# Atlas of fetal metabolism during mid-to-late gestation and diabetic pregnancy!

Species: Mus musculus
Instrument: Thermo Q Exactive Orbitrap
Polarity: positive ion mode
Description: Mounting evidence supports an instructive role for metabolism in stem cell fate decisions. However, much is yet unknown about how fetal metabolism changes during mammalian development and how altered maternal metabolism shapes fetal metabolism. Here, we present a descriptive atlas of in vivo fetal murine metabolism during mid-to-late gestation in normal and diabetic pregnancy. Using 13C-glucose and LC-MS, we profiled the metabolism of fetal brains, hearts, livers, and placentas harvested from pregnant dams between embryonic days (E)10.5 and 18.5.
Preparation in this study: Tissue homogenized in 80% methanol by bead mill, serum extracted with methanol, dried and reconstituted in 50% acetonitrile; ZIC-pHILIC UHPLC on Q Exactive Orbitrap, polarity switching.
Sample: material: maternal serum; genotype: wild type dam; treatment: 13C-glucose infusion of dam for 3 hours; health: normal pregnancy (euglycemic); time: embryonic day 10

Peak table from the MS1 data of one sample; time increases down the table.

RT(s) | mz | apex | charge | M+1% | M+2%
645 | 175.1437 | 4.6e4 | - | - | -
645 | 531.1543 | 4.6e4 | - | - | -
645 | 212.1269 | 4.4e4 | - | - | -
645 | 122.0270 | 3.9e4 | - | - | -
645 | 175.0233 | 3.5e4 | - | - | -
645 | 102.0553 | 3.3e4 | - | - | -
645 | 132.1017 | 3.2e4 | - | - | -
645 | 180.0862 | 2.9e4 | - | - | -
645 | 296.0966 | 2.8e4 | - | - | -
645 | 256.0422 | 2.7e4 | - | - | -
645 | 224.1851 | 2.6e4 | - | - | -
645 | 547.1171 | 2.6e4 | - | - | -
645 | 315.2239 | 2.6e4 | - | - | -
645 | 341.0022 | 2.6e4 | - | - | -
645 | 195.0407 | 2.5e4 | - | - | -
645 | 214.0738 | 2.5e4 | - | - | -
645 | 366.9246 | 2.4e4 | - | - | -
645 | 228.1224 | 2.4e4 | - | - | -
645 | 622.0049 | 2.4e4 | - | - | -
645 | 129.0181 | 2.3e4 | - | - | -
645 | 327.0069 | 2.2e4 | - | - | -
645 | 507.0927 | 1.9e4 | - | - | -
645 | 545.0517 | 1.9e4 | - | - | -
645 | 238.0916 | 1.9e4 | - | - | -
645 | 215.0490 | 1.8e4 | - | - | -
645 | 166.0860 | 1.6e4 | - | - | -
645 | 190.0494 | 1.6e4 | - | - | -
645 | 244.1171 | 1.4e4 | - | - | -
645 | 132.0615 | 1.2e4 | - | - | -
645 | 361.9692 | 9.4e3 | - | - | -
648 | 217.0224 | 3.4e5 | - | - | -
648 | 283.9923 | 2.7e5 | 1 | 12 | 7
648 | 230.9896 | 2.3e5 | 1 | 27 | 12
648 | 288.9477 | 1.7e5 | 1 | 13 | 8
648 | 269.9758 | 1.3e5 | - | - | -
648 | 218.0258 | 1.2e5 | 1 | 25 | -
648 | 429.0231 | 9.4e4 | - | - | -
648 | 407.0420 | 9.2e4 | - | - | -
648 | 287.0023 | 6.2e4 | - | - | -
648 | 351.1021 | 6.0e4 | - | - | -
